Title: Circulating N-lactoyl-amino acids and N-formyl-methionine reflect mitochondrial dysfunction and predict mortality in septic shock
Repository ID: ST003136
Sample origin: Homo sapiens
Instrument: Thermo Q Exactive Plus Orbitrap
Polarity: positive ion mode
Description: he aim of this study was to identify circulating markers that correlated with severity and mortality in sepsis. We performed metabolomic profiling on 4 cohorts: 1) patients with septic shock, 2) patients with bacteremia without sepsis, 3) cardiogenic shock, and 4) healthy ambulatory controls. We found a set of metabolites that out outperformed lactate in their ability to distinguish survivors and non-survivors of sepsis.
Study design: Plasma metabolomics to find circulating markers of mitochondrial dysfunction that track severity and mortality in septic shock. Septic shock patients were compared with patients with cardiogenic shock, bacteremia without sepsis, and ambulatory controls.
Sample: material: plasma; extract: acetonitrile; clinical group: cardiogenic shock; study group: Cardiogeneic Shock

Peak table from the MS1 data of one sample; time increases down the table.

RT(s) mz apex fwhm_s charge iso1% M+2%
302 71.072 7.5e4 7 - - -
303 134.092 5.6e5 7 - - -
303 231.134 4.2e5 7 - - -
303 408.073 3.6e5 7 - - -
303 228.010 2.5e5 3 - - -
303 414.094 2.4e5 6 - - -
303 219.047 1.9e5 9 - - -
303 110.021 1.3e5 6 - - -
303 225.067 1.2e5 6 - - -
303 281.030 4.6e4 13 - - -
304 383.115 8.4e5 13 1 19 -
304 199.069 3.8e5 6 - - -
304 158.092 3.7e5 6 - - -
304 304.991 1.6e5 5 - - -
304 169.059 1.0e5 9 - - -
304 386.124 1.0e5 6 - - -
304 221.042 1.0e5 6 - - -
304 780.550 8.8e4 12 - - -
304 501.198 8.6e4 27 - - -
304 220.030 8.1e4 19 - - -
304 112.076 7.8e4 19 - - -
305 389.136 7.8e5 13 - - -
305 173.092 7.3e5 15 - - -
305 230.113 5.5e5 6 - - -
305 174.124 4.9e5 7 - - -
305 221.063 4.7e5 13 - - -
305 174.087 4.5e5 18 - - -
305 541.083 2.6e5 7 - - -
305 98.060 2.6e5 12 - - -
305 176.128 2.3e5 6 - - -
305 227.064 2.3e5 6 - - -
305 403.141 2.1e5 14 - - -
305 227.083 1.9e5 13 - - -
305 567.276 1.5e5 3 - - -
305 359.134 1.4e5 13 - - -
305 288.085 1.2e5 6 - - -
305 277.118 1.1e5 5 - - -
305 221.024 9.4e4 13 - - -
305 236.103 9.0e4 8 - - -
305 175.119 9.0e4 30 - - -
305 361.020 8.7e4 10 - - -
305 572.234 7.0e4 14 - - -
307 391.101 8.4e5 14 1 15 -
307 118.122 6.6e5 13 - - -
307 123.044 5.3e5 12 - - -
307 188.071 4.2e5 13 - - -
307 161.128 3.9e5 19 - - -
307 509.162 3.4e5 6 - - -
307 88.039 2.9e5 12 - - -
307 129.066 2.8e5 37 - - -
307 139.058 2.6e5 13 - - -
307 98.035 2.4e5 7 - - -
307 390.105 2.3e5 13 - - -
307 396.126 2.3e5 13 - - -
307 278.123 1.6e5 7 - - -
307 167.074 1.3e5 9 - - -
307 249.096 9.9e4 13 - - -
307 413.095 8.8e4 20 - - -
307 388.132 6.3e4 8 - - -
307 201.984 6.0e4 7 - - -
308 295.129 6.6e5 6 - - -
308 218.113 6.1e5 6 - - -
308 648.335 3.2e5 6 1 43 -
308 133.032 2.5e5 11 - - -
308 209.063 2.3e5 12 - - -
308 333.176 2.2e5 5 - - -
308 626.353 2.1e5 6 - - -
308 395.156 1.9e5 13 - - -
308 209.082 1.9e5 9 - - -
308 365.105 1.8e5 8 - - -
308 243.095 1.5e5 6 - - -
308 504.207 1.3e5 7 - - -
308 118.065 1.2e5 12 - - -
308 126.091 1.1e5 13 - - -
308 203.139 1.0e5 6 - - -
308 116.086 9.8e4 18 - - -
308 87.055 6.6e4 25 - - -
308 187.079 6.5e4 12 - - -
309 197.053 5.3e5 7 - - -
309 204.087 5.0e5 6 - - -
309 201.087 4.1e5 6 - - -
309 119.016 3.8e5 9 - - -
309 111.055 3.6e5 17 - - -
309 130.050 3.3e5 13 - - -
309 150.077 2.9e5 7 - - -
309 142.086 2.4e5 9 - - -
309 220.118 2.2e5 6 - - -
309 186.076 1.9e5 6 - - -
309 203.065 1.8e5 10 - - -
309 203.114 1.6e5 7 - - -
309 221.113 1.3e5 5 - - -
309 115.050 1.3e5 5 - - -
309 519.100 1.2e5 8 - - -
309 184.072 1.1e5 6 - - -
309 133.061 1.0e5 6 - - -
309 786.599 8.1e4 15 - - -
309 810.599 8.1e4 13 - - -
309 146.060 7.3e4 13 - - -
309 173.128 6.4e4 7 - - -
309 81.034 6.3e4 8 - - -
309 130.077 6.3e4 9 - - -
309 178.086 6.1e4 8 - - -
309 415.132 5.6e4 7 - - -
309 185.092 5.2e4 15 - - -
310 161.092 7.7e5 6 - - -
310 150.058 7.3e5 11 - - -
310 334.093 5.6e5 6 1 12 -
310 127.039 4.1e5 9 - - -
310 144.065 3.8e5 13 - - -
310 175.071 2.8e5 6 - - -
310 82.945 2.4e5 9 - - -
310 158.045 2.4e5 5 - - -
310 339.038 2.4e5 9 - - -
310 102.045 2.3e5 9 - - -
310 340.113 2.0e5 7 - - -
310 758.568 1.9e5 16 - - -
310 126.055 1.6e5 15 - - -
310 85.040 1.6e5 113 - - -
310 429.172 1.4e5 6 - - -
310 386.146 1.2e5 8 - - -
310 128.107 1.2e5 30 - - -
310 392.166 1.1e5 7 - - -
310 238.074 1.1e5 5 - - -
310 205.137 1.1e5 8 - - -
310 330.118 9.6e4 8 - - -
310 99.044 9.5e4 9 - - -
310 294.100 9.5e4 6 - - -
310 192.069 8.5e4 5 - - -
310 203.036 7.2e4 5 - - -
310 784.582 6.7e4 14 - - -
310 218.092 6.6e4 14 - - -
310 177.033 6.4e4 5 - - -
310 158.081 6.4e4 18 - - -
310 112.039 4.2e4 14 - - -
310 138.906 4.0e4 5 - - -
310 225.207 3.5e4 16 - - -
311 145.049 8.7e5 9 1 8 17
311 80.948 6.5e5 11 - - -
311 89.042 5.0e5 8 - - -
311 97.028 4.6e5 9 - - -
311 168.096 4.0e5 11 - - -
311 151.070 3.8e5 8 - - -
311 163.060 3.2e5 8 - - -
311 133.059 2.1e5 5 - - -
311 109.029 1.8e5 8 - - -
311 458.201 1.4e5 5 - - -
311 169.080 1.3e5 8 - - -
311 463.157 1.2e5 6 - - -
311 311.037 1.1e5 7 - - -
311 196.082 1.0e5 8 - - -
311 227.103 9.3e4 14 - - -
311 483.147 9.1e4 8 - - -
311 337.142 8.5e4 17 - - -
311 142.050 8.2e4 6 - - -
311 185.103 8.0e4 9 - - -
311 246.145 8.0e4 5 - - -
311 305.134 7.1e4 7 - - -
311 209.091 7.0e4 13 - - -
311 261.011 6.9e4 5 - - -
311 108.044 6.1e4 16 - - -
311 118.082 5.9e4 9 - - -
311 216.123 5.1e4 14 - - -
311 806.566 5.1e4 15 - - -
311 198.862 4.7e4 5 - - -
311 119.085 4.2e4 13 - - -
311 181.072 4.0e4 8 - - -
312 317.056 7.1e5 12 1 9 -
312 203.045 5.0e5 11 - - -
312 225.046 4.5e5 14 - - -
312 174.112 3.6e5 8 - - -
312 120.081 3.6e5 13 - - -
312 209.065 2.3e5 11 - - -
312 159.076 1.8e5 11 - - -
312 239.106 1.8e5 11 - - -
312 160.060 1.8e5 8 - - -
312 178.071 1.4e5 7 - - -
312 150.086 1.3e5 9 - - -
312 309.105 1.3e5 6 - - -
312 218.139 1.3e5 9 - - -
312 281.164 1.3e5 5 - - -
312 254.088 1.1e5 5 - - -
312 421.151 1.0e5 5 - - -
312 390.138 9.4e4 12 - - -
312 293.098 8.2e4 5 - - -
312 97.040 8.1e4 127 - - -
312 95.049 7.9e4 11 - - -
312 409.112 7.3e4 8 - - -
312 214.118 5.7e4 11 - - -
312 291.118 5.6e4 8 - - -
312 525.121 5.5e4 5 - - -
312 76.039 5.3e4 18 - - -
312 243.134 4.3e4 14 - - -
312 155.081 4.3e4 14 - - -
312 315.080 3.7e4 8 - - -
314 132.065 7.5e5 7 - - -
314 194.117 4.1e5 35 - - -
314 74.060 2.4e5 13 - - -
314 261.088 2.1e5 15 - - -
314 145.097 1.7e5 20 - - -
314 281.113 1.3e5 5 - - -
